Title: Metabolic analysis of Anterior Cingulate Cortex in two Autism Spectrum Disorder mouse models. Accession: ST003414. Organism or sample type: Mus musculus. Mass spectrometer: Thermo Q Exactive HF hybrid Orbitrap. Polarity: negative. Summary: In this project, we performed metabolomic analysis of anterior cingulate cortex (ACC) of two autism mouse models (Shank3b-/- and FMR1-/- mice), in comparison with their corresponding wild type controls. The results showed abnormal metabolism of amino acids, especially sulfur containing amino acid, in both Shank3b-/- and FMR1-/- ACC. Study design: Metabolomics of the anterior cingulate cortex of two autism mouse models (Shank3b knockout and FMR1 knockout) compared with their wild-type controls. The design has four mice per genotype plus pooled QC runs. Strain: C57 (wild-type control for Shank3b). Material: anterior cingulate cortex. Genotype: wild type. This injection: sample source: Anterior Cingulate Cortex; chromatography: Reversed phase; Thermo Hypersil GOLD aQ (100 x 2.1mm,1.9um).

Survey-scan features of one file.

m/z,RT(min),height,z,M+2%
918.9850,14.83,8.8e5,-,-
389.2506,14.83,6.0e5,-,-
605.4637,14.83,5.0e5,-,-
433.1932,14.84,9.8e5,-,-
823.6349,14.84,8.7e5,-,-
375.2740,14.84,8.2e5,-,-
727.4511,14.84,6.4e5,-,-
685.3520,14.84,4.6e5,-,-
258.0959,14.85,8.0e5,-,-
682.3588,14.85,6.3e5,-,-
1063.8161,14.85,5.8e5,-,-
1012.7962,14.85,5.7e5,-,-
826.4893,14.85,3.6e5,-,-
105.0176,14.85,2.5e5,-,-
930.4992,14.86,6.5e5,-,-
786.5308,14.86,5.4e5,-,-
946.4943,14.86,5.3e5,-,-
696.4105,14.86,4.8e5,-,-
433.3329,14.86,4.5e5,-,-
417.2413,14.86,4.0e5,-,-
710.4257,14.86,7.1e5,1,-
502.2950,14.86,5.9e5,-,-
757.3342,14.86,4.6e5,-,-
808.4269,14.86,4.1e5,-,-
552.3324,14.87,9.5e5,-,-
602.3478,14.87,5.7e5,-,-
722.3912,14.87,5.3e5,-,-
678.3995,14.87,5.1e5,-,-
604.3635,14.87,4.5e5,-,-
680.4147,14.87,3.6e5,-,-
293.2496,14.88,9.1e5,-,-
367.3595,14.88,5.4e5,-,-
794.5728,14.90,8.2e5,1,-
664.3491,14.90,5.4e5,-,-
819.5943,14.90,2.5e5,-,-
347.2435,14.91,1.0e6,-,-
596.3582,14.91,9.4e5,-,-
566.3475,14.91,6.9e5,-,-
914.5054,14.91,4.7e5,1,-
704.4158,14.91,4.5e5,-,-
884.4960,14.91,3.3e5,-,-
868.6008,14.91,3.2e5,-,-
636.3539,14.93,9.8e5,1,-
349.2241,14.93,5.8e5,-,-
630.3798,14.93,4.2e5,-,-
785.4109,14.93,4.1e5,-,-
394.2341,14.93,3.9e5,-,-
929.4887,14.93,3.8e5,-,-
115.0405,14.93,2.2e5,-,-
675.4886,14.94,8.7e5,1,-
342.2710,14.94,8.5e5,-,-
459.2087,14.94,8.5e5,-,-
384.3129,14.94,6.0e5,-,-
401.2898,14.94,5.8e5,-,-
267.2340,14.94,5.3e5,-,-
568.4820,14.94,5.2e5,-,-
485.2259,14.94,3.9e5,-,-
165.0412,14.94,3.8e5,-,-
1038.8110,14.94,3.7e5,-,-
1088.8273,14.94,3.4e5,-,-
284.5639,14.96,6.1e5,-,-
391.2533,14.96,5.1e5,-,-
679.4469,14.96,4.6e5,-,-
609.3250,14.96,4.6e5,-,-
493.1581,14.96,4.4e5,-,-
379.2478,14.96,4.3e5,-,-
117.9255,14.96,4.0e5,-,-
912.4904,14.96,3.8e5,-,-
631.4818,14.96,3.5e5,-,-
704.3801,14.96,3.0e5,-,-
902.6830,14.97,1.0e6,1,-
279.6186,14.97,8.4e5,-,-
680.4467,14.97,7.0e5,1,-
218.9587,14.97,4.3e5,-,-
786.4168,14.97,2.3e5,-,-
174.9517,14.97,1.1e6,-,-
379.1800,14.97,9.4e5,-,-
282.8930,14.97,9.2e5,-,-
479.1419,14.97,6.4e5,-,-
275.0579,14.97,5.8e5,-,-
190.0753,14.97,4.2e5,-,-
177.0559,14.97,4.0e5,-,-
173.9552,14.97,2.7e5,-,-
483.2423,14.97,2.5e5,-,-
413.2727,14.99,9.8e5,-,-
100.9263,14.99,9.5e5,-,-
454.1961,14.99,9.2e5,-,-
204.9428,14.99,9.1e5,-,-
459.2742,14.99,7.8e5,-,-
901.6816,14.99,7.2e5,-,-
604.4526,14.99,6.5e5,-,-
463.2880,14.99,5.1e5,-,-
208.0467,14.99,4.8e5,-,-
826.4903,14.99,4.5e5,1,-
164.0396,14.99,4.3e5,-,-
209.0430,14.99,3.4e5,-,-
149.8311,14.99,3.3e5,-,-
279.0473,14.99,3.0e5,-,-
395.2620,14.99,2.9e5,-,-
239.0343,14.99,2.8e5,-,-
383.2112,14.99,2.8e5,-,-
493.2277,14.99,2.4e5,-,-
464.2857,15.00,9.4e5,-,-
133.0097,15.00,9.3e5,-,-
635.5040,15.00,8.4e5,-,-
234.0429,15.00,8.2e5,-,-
161.9361,15.00,7.8e5,-,-
141.9290,15.00,6.6e5,-,-
197.0228,15.00,6.6e5,-,-
556.2953,15.00,6.5e5,-,-
531.2953,15.00,6.4e5,-,-
267.0142,15.00,6.2e5,-,-
530.2996,15.00,5.7e5,-,-
277.0512,15.00,5.7e5,-,-
458.2768,15.00,5.6e5,-,-
118.9273,15.00,5.3e5,-,-
381.1607,15.00,5.1e5,-,-
537.2341,15.00,5.0e5,-,-
630.3041,15.00,4.8e5,-,-
753.4678,15.00,4.8e5,1,-
578.3480,15.00,4.7e5,-,-
304.0527,15.00,4.5e5,-,-
457.2973,15.00,4.4e5,-,-
214.8601,15.00,4.4e5,-,-
557.2930,15.00,4.3e5,-,-
438.3007,15.00,4.2e5,-,-
487.2891,15.00,4.2e5,-,-
310.0248,15.00,4.1e5,-,-
238.0380,15.00,3.8e5,-,-
486.2917,15.00,3.6e5,-,-
143.9256,15.00,3.4e5,-,-
888.6260,15.00,3.0e5,-,-
913.4936,15.00,2.7e5,-,-
268.0140,15.00,2.6e5,-,-
662.3637,15.00,2.6e5,-,-
548.1485,15.00,2.4e5,-,-
131.0169,15.00,1.9e5,-,-
175.0245,15.00,1.6e5,-,-
511.3055,15.01,1.0e6,1,-
307.0427,15.01,9.7e5,-,-
276.0544,15.01,8.6e5,-,-
258.9704,15.01,8.6e5,-,-
242.9622,15.01,8.3e5,-,-
177.0167,15.01,8.0e5,-,-
257.9744,15.01,7.4e5,-,-
667.4815,15.01,6.7e5,-,-
245.9550,15.01,6.3e5,-,-
957.6547,15.01,6.2e5,1,-
174.0246,15.01,6.1e5,-,-
288.0350,15.01,5.8e5,-,-
725.3903,15.01,5.8e5,1,-
469.2258,15.01,5.6e5,-,-
676.3846,15.01,5.2e5,-,-
191.0715,15.01,5.0e5,-,-
203.9465,15.01,5.0e5,-,-
444.2442,15.01,4.9e5,-,-
886.5115,15.01,4.9e5,-,-
230.0545,15.01,4.5e5,-,-
299.2595,15.01,4.5e5,-,-
215.0427,15.01,4.4e5,-,-
536.2377,15.01,4.4e5,-,-
199.8517,15.01,4.4e5,-,-
563.1607,15.01,4.3e5,-,-
650.3688,15.01,4.0e5,-,-
445.2409,15.01,4.0e5,-,-
165.0359,15.01,4.0e5,-,-
231.9394,15.01,4.0e5,-,-
549.1458,15.01,4.0e5,-,-
266.0180,15.01,3.9e5,-,-
311.0220,15.01,3.7e5,-,-
870.5163,15.01,3.6e5,-,-
157.8862,15.01,3.6e5,-,-
287.0388,15.01,3.3e5,-,-
602.3486,15.01,3.2e5,-,-
947.5131,15.01,3.2e5,-,-
246.0630,15.01,3.1e5,-,-
723.3751,15.01,3.0e5,-,-
774.5451,15.01,3.0e5,-,-
110.9761,15.01,2.8e5,-,-
931.5014,15.01,2.8e5,-,-
339.2006,15.01,2.8e5,-,-
421.1189,15.01,2.8e5,-,-
278.0502,15.01,2.7e5,-,-
309.0288,15.01,2.7e5,-,-
638.3692,15.01,2.6e5,-,-
664.3509,15.01,2.6e5,-,-
740.3977,15.01,2.5e5,-,-
646.3742,15.01,2.3e5,-,-
252.9292,15.01,2.2e5,-,-
241.9648,15.01,2.2e5,-,-
332.0426,15.01,2.1e5,-,-
568.2686,15.01,2.0e5,-,-
546.2829,15.03,1.0e6,1,-
130.0177,15.03,7.8e5,-,-
151.0204,15.03,7.8e5,-,-
132.0133,15.03,7.7e5,-,-
264.0343,15.03,7.7e5,-,-
114.9345,15.03,7.4e5,-,-
261.6464,15.03,6.2e5,-,-
150.0239,15.03,6.2e5,-,-
235.0391,15.03,5.7e5,-,-
230.8699,15.03,5.0e5,-,-
228.9463,15.03,4.9e5,-,-
478.2952,15.03,4.6e5,-,-
175.0207,15.03,4.4e5,-,-
289.6597,15.03,3.9e5,-,-
650.3329,15.03,3.6e5,-,-
145.0298,15.03,3.3e5,-,-
586.3535,15.03,3.3e5,-,-
190.0197,15.03,3.2e5,-,-
868.4994,15.03,3.0e5,-,-
191.0160,15.03,2.9e5,-,-
289.0324,15.03,2.9e5,-,-
259.0496,15.03,2.7e5,-,-
167.0317,15.03,2.5e5,-,-
101.9245,15.03,2.4e5,-,-
202.0390,15.03,2.4e5,-,-
129.0215,15.03,2.2e5,-,-
632.3584,15.03,2.2e5,-,-
682.3954,15.03,2.0e5,-,-
640.2418,15.03,2.0e5,-,-
131.0141,15.04,1.1e6,-,-
194.0308,15.04,9.0e5,-,-
195.0269,15.04,8.2e5,-,-
176.0203,15.04,7.6e5,-,-
265.0308,15.04,5.8e5,-,-
205.0872,15.04,5.5e5,-,-
196.0265,15.04,5.4e5,-,-
151.0233,15.04,4.6e5,-,-
641.2407,15.04,4.2e5,-,-
115.8994,15.04,4.2e5,-,-
223.0194,15.04,4.1e5,-,-
661.3591,15.04,3.7e5,-,-
203.0352,15.04,3.4e5,-,-
193.0347,15.04,3.3e5,-,-
433.3335,15.04,2.6e5,-,-
173.0283,15.04,2.5e5,-,-
456.2281,15.04,2.4e5,-,-
116.9063,15.04,1.7e5,-,-
736.4068,15.06,5.5e5,1,-
135.8952,15.06,3.5e5,-,-
583.3821,15.06,2.9e5,-,-
198.8649,15.06,2.6e5,-,-
568.3638,15.06,2.0e5,-,-
457.2268,15.06,1.5e5,-,-
531.2319,15.07,7.6e5,1,-
201.8596,15.07,5.0e5,-,-
202.8580,15.07,1.2e5,-,-
115.9164,15.09,2.6e5,-,-
238.9695,15.09,1.5e5,-,-
323.1888,15.09,1.3e5,-,-
634.3382,15.10,6.4e5,1,-
437.2688,15.10,4.7e5,-,-
730.4319,15.10,1.6e5,-,-
555.3510,15.10,1.2e5,-,-
259.9998,15.10,9.6e4,-,-
642.3773,15.10,9.6e4,-,-
409.2467,15.12,7.9e5,1,-
620.3587,15.12,4.7e5,1,-
415.3078,15.12,3.6e5,-,-
660.3537,15.12,2.3e5,-,-
648.3900,15.12,2.0e5,-,-
832.6100,15.12,1.6e5,-,-
464.3164,15.12,1.6e5,-,-
686.3497,15.12,1.2e5,-,-
257.2399,15.12,1.1e5,-,-
561.4203,15.12,1.1e5,-,-
697.4220,15.12,1.0e5,-,-
652.5900,15.12,1.0e5,-,-
610.3749,15.13,9.8e5,1,-
497.3168,15.13,8.7e5,1,-
652.3855,15.13,7.1e5,1,-
242.1767,15.13,3.9e5,-,-
666.4013,15.13,3.2e5,-,-
346.2476,15.13,3.0e5,-,-
363.2403,15.13,1.5e5,-,-
928.5587,15.13,1.4e5,-,-
778.5652,15.13,1.2e5,-,-
322.1954,15.13,1.2e5,-,-
868.6045,15.13,1.1e5,-,-
679.4055,15.13,1.1e5,-,-
608.3594,15.13,1.0e5,-,-
690.5101,15.13,9.8e4,-,-
506.3265,15.15,5.3e5,-,-
541.3430,15.15,4.2e5,1,-
819.5974,15.15,3.2e5,-,-
920.5530,15.15,1.7e5,-,-
391.2891,15.15,9.4e4,-,-
674.3697,15.17,7.5e5,1,-
562.3146,15.17,2.4e5,-,-
120.0782,15.17,2.4e5,-,-
792.5806,15.17,2.1e5,1,-
301.2383,15.17,1.9e5,-,-
502.2929,15.17,1.6e5,-,-
744.4479,15.17,1.5e5,-,-
137.8923,15.17,1.1e5,-,-
744.5576,15.18,1.0e6,1,13
578.3479,15.18,3.7e5,1,-
580.2370,15.18,2.5e5,-,-
585.3686,15.18,1.9e5,-,-
763.4080,15.18,1.3e5,-,-
409.3711,15.18,1.2e5,-,-
698.4275,15.20,1.0e6,-,-
407.3542,15.20,9.3e5,1,-
349.2418,15.20,3.0e5,-,-
904.5580,15.20,2.8e5,1,-
560.3370,15.20,2.7e5,-,-
686.3700,15.20,2.1e5,-,-
443.0666,15.20,2.0e5,-,-
616.3638,15.20,1.8e5,-,-
606.3434,15.20,1.8e5,-,-
672.3907,15.20,1.4e5,-,-
667.4050,15.20,1.2e5,-,-
712.4437,15.21,1.1e6,1,-
592.3637,15.21,7.1e5,1,-
606.3794,15.21,7.0e5,1,-
564.3322,15.21,5.5e5,1,-
680.4166,15.21,4.4e5,1,-
692.4163,15.21,4.3e5,1,-
620.3946,15.21,2.9e5,-,-
487.2546,15.21,2.8e5,-,-
660.3893,15.21,2.3e5,-,-
463.2523,15.21,2.0e5,-,-
760.4937,15.21,1.9e5,-,-
841.5817,15.21,1.5e5,-,-
748.4437,15.21,1.2e5,-,-
903.4918,15.21,1.2e5,-,-
716.4159,15.23,2.2e5,-,-
421.2397,15.23,2.1e5,-,-
768.4701,15.23,1.9e5,-,-
148.0283,15.23,1.7e5,-,-
754.4557,15.23,1.6e5,-,-
387.1480,15.25,7.0e5,1,-
431.1551,15.25,6.5e5,1,-
445.2407,15.25,5.8e5,1,24
488.2511,15.25,4.7e5,-,-
590.3480,15.25,4.3e5,1,-
489.2478,15.25,3.3e5,1,-
430.1588,15.25,3.2e5,-,-
419.2441,15.25,2.7e5,-,-
377.2323,15.25,2.2e5,-,-
420.2436,15.25,2.1e5,-,-
418.2475,15.25,2.1e5,-,-
902.5454,15.25,1.9e5,-,-
844.6065,15.25,1.9e5,-,-
870.6249,15.25,1.8e5,-,-
462.2549,15.25,1.5e5,-,-
386.1514,15.25,1.5e5,-,-
465.3074,15.25,1.4e5,-,-
445.1712,15.25,1.4e5,-,-
580.3276,15.25,1.2e5,-,-
465.2469,15.25,1.2e5,-,-
378.2333,15.25,1.2e5,-,-
288.0353,15.25,1.0e5,-,-
898.5110,15.26,8.5e5,1,29
444.2441,15.26,5.7e5,-,-
776.4381,15.26,3.6e5,-,-
896.4953,15.26,3.1e5,1,-
375.2365,15.26,3.0e5,-,-
930.9910,15.26,2.1e5,-,-
376.2363,15.26,2.0e5,-,-
368.2634,15.26,1.9e5,-,-
834.5857,15.26,1.8e5,-,-
670.4568,15.26,1.7e5,-,-
671.4546,15.26,1.6e5,-,-
341.1464,15.26,1.4e5,-,-
532.2577,15.26,1.4e5,-,-
464.2509,15.26,1.4e5,-,-
786.4934,15.26,1.4e5,-,-
297.2809,15.26,1.3e5,-,-
710.5592,15.26,1.3e5,-,-
461.2569,15.26,1.1e5,-,-
794.4989,15.26,1.1e5,-,-
459.2563,15.26,9.6e4,-,-
373.2970,15.28,3.2e5,-,-
239.2385,15.28,3.1e5,-,-
287.2223,15.28,2.7e5,-,-
432.2628,15.28,2.3e5,-,-
374.2399,15.28,2.2e5,-,-
846.5150,15.28,2.1e5,-,-
165.0413,15.28,1.8e5,-,-
925.4768,15.28,1.8e5,-,-
149.0098,15.28,1.5e5,-,-
929.5020,15.28,1.4e5,-,-
844.4991,15.28,1.4e5,-,-
836.5446,15.28,1.4e5,-,-
760.5301,15.28,1.3e5,-,-
963.5101,15.28,1.2e5,-,-
140.9310,15.28,1.0e5,-,-
284.2826,15.29,1.1e6,-,-
636.3897,15.29,8.8e5,1,-
437.2683,15.29,8.0e5,-,-
580.3633,15.29,7.2e5,-,-
630.3794,15.29,6.2e5,1,-
949.5313,15.29,4.2e5,1,26
632.3938,15.29,2.8e5,-,-
389.2522,15.29,2.2e5,-,-
804.5772,15.29,2.0e5,-,-
855.5242,15.29,1.9e5,1,-
811.5023,15.29,1.8e5,-,-
